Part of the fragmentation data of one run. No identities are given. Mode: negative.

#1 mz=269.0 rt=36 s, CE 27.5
-----
[170.9,100]
[250.9,4]
-----

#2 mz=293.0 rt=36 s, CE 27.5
-----
[194.9,100]
-----

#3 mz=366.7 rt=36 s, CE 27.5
-----
[268.8,100]
-----

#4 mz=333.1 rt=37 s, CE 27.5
-----
[153.0,100]
[154.0,3]
[171.0,2]
[241.0,62]
[242.0,3]
-----

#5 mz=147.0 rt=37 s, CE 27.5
-----
[102.0,5]
[128.0,100]
[128.9,11]
[147.0,8]
-----

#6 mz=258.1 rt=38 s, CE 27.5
-----
[153.1,3]
[170.9,100]
[195.9,5]
[239.1,18]
[240.0,4]
-----

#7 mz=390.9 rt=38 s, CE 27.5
-----
[195.0,100]
[333.1,28]
-----

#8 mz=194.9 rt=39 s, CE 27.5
-----
[75.0,2]
[98.9,5]
[129.0,100]
[159.0,17]
[176.9,36]
-----

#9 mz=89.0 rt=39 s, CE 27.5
-----
[88.1,13]
[89.1,100]
-----

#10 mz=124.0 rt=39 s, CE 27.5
-----
[124.1,100]
-----

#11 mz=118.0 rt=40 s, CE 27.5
-----
[73.0,1]
[74.0,7]
[118.1,100]
-----

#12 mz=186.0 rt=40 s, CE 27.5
-----
[91.1,16]
[92.0,23]
[116.0,16]
[118.0,23]
[124.0,25]
[147.0,44]
[148.1,36]
[166.0,43]
[167.0,100]
[168.1,29]
-----

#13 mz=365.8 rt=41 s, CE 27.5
-----
[178.9,100]
[185.0,37]
[186.0,16]
[214.1,8]
[276.0,20]
[280.0,8]
[281.0,14]
[306.0,8]
[320.9,20]
[322.1,9]
-----

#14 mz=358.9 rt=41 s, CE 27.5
-----
[171.1,15]
[179.1,22]
[221.0,17]
[239.1,23]
[242.1,16]
[269.2,14]
[272.9,25]
[273.9,100]
[275.0,18]
[341.0,15]
-----

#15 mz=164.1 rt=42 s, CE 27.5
-----
[62.9,74]
[99.9,100]
[118.0,4]
[119.0,4]
[145.0,3]
[164.0,18]
-----

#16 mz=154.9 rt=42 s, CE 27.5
-----
[109.0,31]
[136.0,2]
[137.0,8]
[155.0,100]
-----

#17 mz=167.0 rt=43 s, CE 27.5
-----
[123.0,1]
[123.9,42]
[124.9,1]
[166.9,100]
-----

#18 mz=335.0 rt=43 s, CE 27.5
-----
[167.2,100]
-----

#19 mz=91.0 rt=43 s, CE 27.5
-----
[59.1,2]
[71.1,3]
[89.0,3]
[91.2,100]
-----

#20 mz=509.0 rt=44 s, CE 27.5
-----
[167.0,100]
-----

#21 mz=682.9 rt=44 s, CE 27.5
-----
[221.1,4]
[262.9,3]
[280.9,8]
[323.1,4]
[340.4,15]
[341.1,100]
[502.4,2]
[503.0,13]
[604.8,5]
[623.0,13]
-----

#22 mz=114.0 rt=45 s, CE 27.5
-----
[114.0,100]
-----

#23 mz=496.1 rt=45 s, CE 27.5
-----
[154.0,100]
[161.1,9]
[178.9,5]
[340.8,14]
-----

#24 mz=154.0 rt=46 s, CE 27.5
-----
[93.1,2]
[108.1,1]
[109.0,2]
[110.1,2]
[118.0,1]
[136.0,19]
[137.0,21]
[154.0,100]
-----

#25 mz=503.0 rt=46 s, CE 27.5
-----
[179.0,12]
[221.1,24]
[262.3,3]
[263.0,14]
[280.4,3]
[281.0,30]
[425.0,100]
[443.0,4]
[467.1,3]
[484.9,67]
-----

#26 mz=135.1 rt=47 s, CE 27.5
-----
[87.0,4]
[91.0,100]
[102.6,8]
[116.0,3]
[117.1,7]
[135.1,18]
-----

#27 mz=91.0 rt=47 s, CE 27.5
-----
[59.0,2]
[71.0,3]
[88.9,1]
[91.1,100]
-----

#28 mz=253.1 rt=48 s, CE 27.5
-----
[89.0,26]
[91.1,11]
[101.1,35]
[112.9,27]
[119.0,36]
[130.9,13]
[143.0,38]
[150.9,10]
[160.9,47]
[179.0,100]
-----

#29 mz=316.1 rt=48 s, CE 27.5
-----
[154.0,40]
[226.1,100]
[268.0,14]
[298.1,3]
-----

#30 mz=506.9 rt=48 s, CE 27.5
-----
[253.0,100]
-----

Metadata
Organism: Rattus norvegicus
Mass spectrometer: Thermo Q Exactive Orbitrap
This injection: material: brain tissue; method: negative mode, reversed phase C18-PFP; chromatography: Reversed phase; ACE Excel 2 C18-PFP (100 x 2.1mm, 2um)
Dataset: Cocaine administration and withdrawal
